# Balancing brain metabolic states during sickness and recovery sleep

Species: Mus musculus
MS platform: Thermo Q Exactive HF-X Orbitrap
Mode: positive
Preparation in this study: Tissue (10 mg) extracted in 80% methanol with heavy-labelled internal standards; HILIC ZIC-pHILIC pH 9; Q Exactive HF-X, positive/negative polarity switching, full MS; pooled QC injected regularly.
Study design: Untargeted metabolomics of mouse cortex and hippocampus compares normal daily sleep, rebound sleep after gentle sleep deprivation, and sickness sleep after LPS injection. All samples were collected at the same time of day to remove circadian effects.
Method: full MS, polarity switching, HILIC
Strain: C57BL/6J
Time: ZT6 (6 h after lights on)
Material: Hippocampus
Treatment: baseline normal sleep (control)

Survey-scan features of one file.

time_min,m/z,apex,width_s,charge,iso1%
1.39,79.3844,6.9e6,8,-,-
1.43,119.0852,1.9e7,3,-,-
1.44,399.2494,2.8e7,10,1,20
1.46,760.5827,1.5e8,13,1,48
1.46,782.5670,7.3e7,12,1,47
1.46,806.5670,3.9e7,12,1,51
1.46,451.3169,3.9e7,16,1,22
1.46,810.5985,2.7e7,12,1,53
1.46,808.5831,2.2e7,12,1,50
1.46,734.5676,1.6e7,17,1,45
1.46,788.6143,1.6e7,13,1,46
1.46,786.5985,1.4e7,14,1,47
1.46,355.2831,1.0e7,14,1,26
1.46,284.3013,1.0e7,20,1,18
1.46,325.1384,7.6e6,16,1,21
1.46,832.5826,7.3e6,11,1,51
1.46,199.0361,6.9e6,17,-,-
1.48,732.5514,1.5e7,12,1,48
1.48,149.0230,1.4e7,23,1,11
1.48,758.5671,1.2e7,12,1,48
1.48,454.2897,9.8e6,14,1,23
1.48,284.3316,8.8e6,7,1,21
1.48,284.2862,8.5e6,9,1,22
1.50,298.2731,4.0e7,14,-,-
1.50,71.0722,1.5e7,9,-,-
1.50,135.0801,1.4e7,14,1,10
1.50,107.0852,6.2e6,19,1,10
1.52,284.2939,1.5e9,19,1,20
1.52,415.2102,3.0e8,16,1,27
1.52,432.2368,1.3e8,17,1,29
1.52,567.5806,1.3e8,16,1,38
1.52,119.0852,5.3e7,14,1,9
1.52,325.3203,4.6e7,21,1,19
1.52,281.1377,1.5e7,16,1,19
1.52,313.1424,7.0e6,19,1,21
1.54,256.2627,1.3e8,18,1,17
1.54,282.2786,3.2e7,18,1,18
1.54,341.3040,2.7e7,19,-,-
1.54,376.3409,2.3e7,13,1,22
1.54,539.5494,2.1e7,13,1,38
1.54,71.0724,1.5e7,16,-,-
1.54,91.0540,8.9e6,18,1,7
1.54,301.3204,6.4e6,19,1,16
1.56,299.2763,7.8e6,13,-,-
1.57,729.5883,6.8e6,18,1,42
1.59,71.0727,1.1e7,14,-,-
1.59,228.1952,9.6e6,10,1,13
1.59,284.2863,7.6e6,11,-,-
1.59,192.1144,7.2e6,9,-,-
1.59,284.2530,6.2e6,18,-,-
1.61,268.1899,6.1e6,11,1,16
1.63,526.2914,9.5e6,10,1,36
1.63,731.6045,6.1e6,20,-,-
1.65,359.3144,2.6e7,19,1,22
1.65,267.2674,6.3e6,4,-,-
1.70,302.1954,3.2e7,7,1,16
1.70,426.3565,8.0e6,10,1,35
1.70,359.2166,7.2e6,7,1,16
1.72,174.1485,6.4e7,10,1,9
1.72,71.0728,6.5e6,8,-,-
1.74,522.3541,6.1e7,8,1,27
1.74,524.3698,3.6e7,9,1,28
1.74,400.3411,1.0e7,9,1,20
1.74,544.3383,8.2e6,9,1,39
1.74,172.1328,7.5e6,10,-,-
1.76,420.2580,7.9e6,7,1,20
1.76,71.0722,6.5e6,6,-,-
1.78,496.3384,1.9e8,7,1,26
1.78,372.3098,1.1e7,7,1,26
1.80,216.1954,5.0e7,6,1,10
1.80,239.1385,7.8e6,7,1,11
1.82,192.1591,3.8e8,4,1,10
1.82,220.1175,4.8e7,3,1,9
1.82,124.0867,2.6e7,7,1,6
1.82,128.1067,2.0e7,6,1,6
1.82,114.0911,1.1e7,40,-,-
1.82,247.1660,9.7e6,4,-,-
1.82,132.1017,9.1e6,4,-,-
1.83,104.0704,3.0e7,4,-,-
1.83,125.0707,2.2e7,4,-,-
1.83,118.0860,1.3e7,4,-,-
1.83,246.2057,8.3e6,30,-,-
1.85,181.0256,3.8e7,17,1,5
1.85,171.1124,3.1e7,9,1,7
1.85,190.1070,2.9e7,7,1,8
1.87,194.0841,2.0e7,12,1,9
1.91,212.0946,1.8e8,15,1,7
1.91,104.0703,3.2e7,8,1,4
1.93,118.0860,1.5e7,11,1,5
1.93,149.0230,7.6e6,7,-,-
1.93,88.0755,7.5e6,12,-,-
1.98,104.0704,3.0e7,7,-,-
1.98,123.0550,2.0e7,7,-,-
2.04,123.0550,3.0e7,4,-,-
2.13,123.0551,3.2e7,4,-,-
2.15,192.1590,3.0e7,11,-,-
2.23,144.9818,6.7e6,12,1,3
2.26,123.0550,5.4e7,7,1,7
2.30,88.0755,7.5e6,10,-,-
2.34,246.2057,7.5e6,4,-,-
